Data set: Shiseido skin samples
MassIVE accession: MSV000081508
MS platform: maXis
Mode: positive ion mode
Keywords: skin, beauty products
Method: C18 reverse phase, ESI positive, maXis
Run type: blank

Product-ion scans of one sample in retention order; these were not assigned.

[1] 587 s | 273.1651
-----
273.167 , 100
271.177 , 16
85.100 , 15
88.077 , 13
271.247 , 9
132.961 , 8
-----

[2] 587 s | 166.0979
-----
149.062 , 100
139.136 , 99
125.078 , 78
147.991 , 67
110.026 , 63
148.088 , 63
124.088 , 55
-----

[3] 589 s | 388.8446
-----
387.233 , 100
220.933 , 70
250.946 , 40
387.285 , 32
215.125 , 30
369.820 , 28
370.892 , 28
82.944 , 23
293.909 , 22
232.105 , 22
305.158 , 21
190.061 , 20
222.974 , 20
387.186 , 20
371.222 , 20
183.132 , 18
225.038 , 18
228.994 , 17
-----

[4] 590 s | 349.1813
-----
349.184 , 100
147.051 , 15
273.139 , 9
151.151 , 8
326.690 , 8
137.132 , 8
184.877 , 8
196.100 , 7
256.975 , 7
80.946 , 7
269.004 , 7
333.301 , 6
266.137 , 6
158.960 , 5
230.038 , 4
214.909 , 2
-----

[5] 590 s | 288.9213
-----
220.929 , 100
90.978 , 43
287.155 , 30
285.932 , 23
288.921 , 21
270.957 , 19
218.915 , 17
249.105 , 17
82.945 , 16
91.981 , 15
176.971 , 15
107.039 , 14
263.978 , 14
233.095 , 9
91.049 , 4
-----

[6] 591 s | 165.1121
-----
165.110 , 100
124.086 , 29
147.028 , 12
116.950 , 11
125.087 , 10
158.969 , 9
80.947 , 6
150.082 , 5
107.072 , 3
-----

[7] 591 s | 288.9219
-----
220.931 , 100
90.977 , 69
288.925 , 38
238.942 , 28
204.954 , 28
229.986 , 23
233.107 , 21
183.212 , 15
273.091 , 14
287.105 , 7
-----

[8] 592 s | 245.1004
-----
245.098 , 100
156.894 , 26
204.052 , 19
176.140 , 16
124.085 , 15
198.999 , 15
227.201 , 12
204.013 , 3
-----

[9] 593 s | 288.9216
-----
220.935 , 100
90.979 , 67
184.885 , 53
246.913 , 53
252.967 , 43
211.059 , 40
273.171 , 38
242.847 , 38
150.052 , 37
270.887 , 35
159.004 , 32
158.957 , 26
221.937 , 19
287.188 , 18
-----

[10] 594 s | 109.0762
-----
109.076 , 100
98.512 , 12
-----

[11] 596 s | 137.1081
-----
137.110 , 100
136.083 , 80
137.072 , 56
137.021 , 35
-----

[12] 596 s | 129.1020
-----
129.105 , 100
85.076 , 61
88.076 , 42
87.088 , 8
-----

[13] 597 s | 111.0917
-----
111.092 , 100
94.041 , 6
-----

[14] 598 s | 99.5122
-----
88.024 , 100
79.018 , 47
97.028 , 46
97.010 , 45
87.005 , 23
96.012 , 19
98.008 , 18
91.026 , 10
96.927 , 7
90.008 , 6
74.938 , 5
89.000 , 5
-----

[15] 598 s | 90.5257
-----
88.024 , 100
79.017 , 39
-----

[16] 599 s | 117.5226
-----
109.018 , 100
99.946 , 97
94.009 , 83
100.029 , 71
108.957 , 62
115.978 , 32
-----

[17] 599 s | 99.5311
-----
97.028 , 100
88.024 , 98
87.003 , 39
79.017 , 30
97.009 , 25
96.010 , 13
98.007 , 6
91.026 , 5
87.974 , 5
88.047 , 5
82.011 , 4
-----

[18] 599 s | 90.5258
-----
88.024 , 100
79.020 , 55
83.039 , 13
88.088 , 2
-----

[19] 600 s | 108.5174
-----
87.005 , 100
90.948 , 93
86.026 , 64
96.009 , 54
99.015 , 51
100.035 , 47
88.024 , 38
89.958 , 27
97.939 , 18
101.897 , 8
-----

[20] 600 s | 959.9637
-----
959.968 , 100
759.119 , 22
749.708 , 22
889.412 , 8
786.406 , 8
882.213 , 8
957.980 , 7
958.042 , 6
834.153 , 4
-----
